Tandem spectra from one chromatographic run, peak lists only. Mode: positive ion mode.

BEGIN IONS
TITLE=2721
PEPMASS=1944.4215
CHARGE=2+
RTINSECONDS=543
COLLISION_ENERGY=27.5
3862.814 13
2739.618 12
831.572 18
830.578 23
808.593 14
804.561 12
782.567 33
781.558 70
780.553 100
771.495 19
759.574 15
758.566 37
722.488 33
721.479 62
647.505 40
598.492 33
597.487 85
575.512 22
END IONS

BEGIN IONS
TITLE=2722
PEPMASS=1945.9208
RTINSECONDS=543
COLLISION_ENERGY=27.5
1192.694 1
808.585 2
781.557 2
759.572 2
758.574 4
722.486 2
706.679 1
598.492 1
597.492 2
575.508 3
502.333 2
198.089 3
185.077 4
184.098 2
184.074 100
146.982 1
END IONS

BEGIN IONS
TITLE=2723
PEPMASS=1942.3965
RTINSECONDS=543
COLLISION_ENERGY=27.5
1292.447 14
785.037 12
781.567 17
780.552 68
771.499 17
758.585 16
722.475 17
721.482 62
647.506 36
621.486 12
598.491 25
597.487 100
575.507 29
492.987 11
453.084 12
198.089 15
184.074 85
146.982 39
END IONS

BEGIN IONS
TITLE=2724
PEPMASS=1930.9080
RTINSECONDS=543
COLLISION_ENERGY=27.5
1773.364 5
804.560 7
781.559 12
780.551 26
758.573 7
722.485 8
721.482 26
647.504 6
622.497 5
621.487 9
598.491 15
597.486 49
576.512 4
575.507 11
198.089 11
185.077 4
184.074 100
146.982 29
END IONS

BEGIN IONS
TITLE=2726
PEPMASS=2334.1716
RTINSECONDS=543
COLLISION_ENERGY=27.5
1604.029 18
1206.080 16
998.150 15
804.556 17
781.558 16
780.555 50
771.502 21
721.479 37
647.501 18
639.139 12
598.495 18
597.485 67
460.243 12
276.878 12
198.089 13
184.074 100
182.795 9
END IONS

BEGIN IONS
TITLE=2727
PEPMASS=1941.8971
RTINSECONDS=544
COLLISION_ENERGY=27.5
780.559 59
728.296 21
721.483 68
647.506 33
597.488 91
198.091 22
184.074 100
177.182 15
174.221 11
146.983 37
END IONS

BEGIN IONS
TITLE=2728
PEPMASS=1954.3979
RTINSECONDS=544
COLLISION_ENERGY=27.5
1894.384 59
1055.852 52
822.169 49
780.560 77
597.484 52
465.293 50
184.073 100
146.982 34
END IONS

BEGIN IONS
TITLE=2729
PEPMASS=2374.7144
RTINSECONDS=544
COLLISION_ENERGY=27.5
1131.726 16
758.582 14
529.576 12
414.212 14
381.268 12
379.511 12
361.847 11
357.289 11
355.533 11
313.652 13
293.689 10
243.856 10
230.801 12
203.444 8
184.074 100
169.988 8
169.238 7
163.904 9
END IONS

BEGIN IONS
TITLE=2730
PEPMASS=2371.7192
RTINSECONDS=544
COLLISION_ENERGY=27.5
550.105 79
184.074 100
END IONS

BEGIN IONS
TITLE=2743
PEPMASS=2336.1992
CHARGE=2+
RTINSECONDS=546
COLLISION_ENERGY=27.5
3603.771 40
1948.610 52
1248.456 39
1148.965 43
1079.206 32
965.679 33
781.561 77
780.550 100
758.561 30
721.486 59
634.060 27
598.487 28
597.486 64
533.785 25
522.854 25
END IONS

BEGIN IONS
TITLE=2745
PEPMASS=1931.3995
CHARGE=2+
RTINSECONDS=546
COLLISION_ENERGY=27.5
807.570 7
806.569 13
804.558 9
782.565 14
781.554 46
780.554 100
758.571 11
747.487 6
722.481 29
721.481 54
624.506 6
623.503 14
622.492 6
621.489 7
598.491 30
597.487 74
576.512 6
575.507 17
END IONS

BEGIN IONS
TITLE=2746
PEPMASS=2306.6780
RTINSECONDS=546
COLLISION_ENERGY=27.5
780.558 20
737.457 19
721.487 18
675.363 17
644.831 14
597.492 19
575.508 33
555.182 13
502.333 39
478.332 31
305.456 13
264.655 10
237.062 11
233.911 11
198.667 11
198.090 29
189.899 10
184.074 100
END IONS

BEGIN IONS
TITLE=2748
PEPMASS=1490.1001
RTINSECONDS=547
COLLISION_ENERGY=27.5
1453.043 3
928.029 3
622.091 2
610.175 3
557.847 2
544.169 2
435.426 2
184.074 100
125.000 4
115.102 2
END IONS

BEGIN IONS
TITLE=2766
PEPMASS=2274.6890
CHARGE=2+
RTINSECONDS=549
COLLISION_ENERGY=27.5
1517.133 13
1516.130 21
903.719 2
772.586 4
759.575 22
758.714 2
758.572 100
758.467 2
758.431 3
373.309 1
324.787 1
END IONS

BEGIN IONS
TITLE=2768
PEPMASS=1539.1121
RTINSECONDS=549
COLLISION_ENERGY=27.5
782.561 2
781.557 28
780.554 42
723.482 1
722.483 28
721.480 51
599.492 2
598.490 52
597.487 100
576.508 13
575.505 24
465.236 4
198.089 9
188.009 2
184.074 30
147.986 2
146.982 92
109.101 1
END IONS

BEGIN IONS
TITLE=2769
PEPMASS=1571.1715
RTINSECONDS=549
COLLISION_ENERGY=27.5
785.590 3
504.344 2
503.336 3
502.331 8
479.335 2
478.333 3
361.989 1
198.090 6
186.079 5
185.077 17
184.074 100
125.000 4
END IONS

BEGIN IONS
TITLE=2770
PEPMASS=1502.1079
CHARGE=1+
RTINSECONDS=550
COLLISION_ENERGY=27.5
1247.297 11
553.826 11
446.393 7
433.469 8
347.820 8
228.200 7
217.153 8
191.177 7
185.078 7
184.074 100
161.450 8
147.584 7
115.372 7
END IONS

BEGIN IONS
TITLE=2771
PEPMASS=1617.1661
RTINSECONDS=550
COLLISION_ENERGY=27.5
1430.027 6
1316.060 5
817.416 5
290.488 3
185.076 3
184.074 100
164.146 2
161.133 2
132.083 2
125.000 3
END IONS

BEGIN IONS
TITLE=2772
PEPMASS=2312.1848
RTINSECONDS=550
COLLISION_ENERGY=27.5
806.572 12
782.560 25
781.557 54
780.556 61
748.505 9
747.491 12
723.486 14
722.483 40
721.482 60
624.509 11
623.501 23
599.494 19
598.490 75
597.486 100
576.506 17
575.505 26
198.090 21
184.074 72
END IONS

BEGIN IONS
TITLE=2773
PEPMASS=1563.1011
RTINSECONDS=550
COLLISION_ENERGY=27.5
780.559 18
721.491 11
622.491 9
621.490 26
597.486 43
575.505 13
330.526 8
299.686 6
206.155 5
198.089 6
184.074 100
163.232 4
146.991 5
146.982 34
146.849 5
130.762 4
END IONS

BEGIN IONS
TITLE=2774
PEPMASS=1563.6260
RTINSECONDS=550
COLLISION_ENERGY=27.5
973.940 4
806.575 12
781.560 7
780.556 24
747.499 13
722.479 4
721.481 21
647.502 8
623.502 26
622.493 5
621.488 7
601.525 6
598.490 5
597.488 49
575.510 11
198.090 5
184.074 100
146.982 34
END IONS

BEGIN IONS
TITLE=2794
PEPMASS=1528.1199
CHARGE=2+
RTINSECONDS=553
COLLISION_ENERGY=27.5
2094.861 9
1528.126 32
1149.334 22
1148.846 31
892.604 10
781.553 51
780.553 100
772.588 13
759.578 23
758.571 56
722.488 21
721.482 64
598.485 33
597.487 87
575.506 34
503.335 31
502.331 96
478.330 38
END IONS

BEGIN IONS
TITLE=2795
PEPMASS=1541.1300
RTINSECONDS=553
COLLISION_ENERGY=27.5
780.551 1
758.571 2
598.490 1
597.486 2
502.331 2
198.089 3
185.077 4
184.074 100
146.982 3
125.000 3
END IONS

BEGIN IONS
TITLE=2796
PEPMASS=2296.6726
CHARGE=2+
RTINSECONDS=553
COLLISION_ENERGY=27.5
1552.783 1
1539.115 4
1538.122 10
782.555 2
781.557 23
780.554 100
780.438 1
772.590 4
722.483 11
721.480 52
696.786 1
598.493 11
597.487 54
576.510 3
575.505 12
465.241 3
END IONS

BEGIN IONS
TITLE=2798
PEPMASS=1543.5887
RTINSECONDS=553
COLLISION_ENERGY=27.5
785.593 1
758.573 1
198.089 2
185.077 7
184.074 100
125.000 3
END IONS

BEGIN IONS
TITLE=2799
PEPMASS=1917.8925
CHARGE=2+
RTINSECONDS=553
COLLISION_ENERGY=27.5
3323.470 1
2053.714 1
1539.113 3
1538.123 6
929.006 1
782.561 4
781.556 33
780.554 100
772.591 3
723.493 2
722.483 18
721.480 59
599.495 3
598.490 18
597.487 75
576.509 4
575.505 16
465.240 1
END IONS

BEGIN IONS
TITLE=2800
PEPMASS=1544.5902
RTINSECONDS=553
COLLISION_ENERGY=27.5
785.589 1
759.575 1
198.089 2
186.078 2
185.077 12
184.074 100
125.000 3
END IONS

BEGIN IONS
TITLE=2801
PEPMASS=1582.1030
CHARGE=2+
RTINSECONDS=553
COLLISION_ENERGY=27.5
3036.480 11
2569.777 10
2514.338 11
1362.251 11
1203.330 20
1202.823 18
1190.320 27
838.506 17
812.487 9
780.559 11
758.571 34
597.485 9
575.506 13
526.330 12
504.347 27
503.338 14
502.331 100
478.333 25
END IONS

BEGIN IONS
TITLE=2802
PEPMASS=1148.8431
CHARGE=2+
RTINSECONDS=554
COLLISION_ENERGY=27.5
2205.325 22
1602.023 30
1180.591 23
772.423 18
713.404 18
670.634 17
597.491 22
543.327 17
520.020 16
507.519 24
409.141 16
371.944 15
279.444 13
247.669 14
191.232 12
184.074 100
163.222 11
END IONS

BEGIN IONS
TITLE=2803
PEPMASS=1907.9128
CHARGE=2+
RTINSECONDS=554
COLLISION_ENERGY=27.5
1516.154 22
976.609 19
784.587 28
781.562 28
780.556 100
759.583 25
758.574 80
721.483 43
598.490 23
597.488 48
575.507 21
502.332 20
END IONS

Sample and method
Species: Mus musculus
Acquired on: Thermo Q Exactive Orbitrap
Treatment: vehicle
Medium: high-fat diet
Material: blood plasma
Sample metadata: chromatography: Reversed phase; Thermo Acclaim C30 (150 x 2.1mm,3um); sample source: Plasma
Study: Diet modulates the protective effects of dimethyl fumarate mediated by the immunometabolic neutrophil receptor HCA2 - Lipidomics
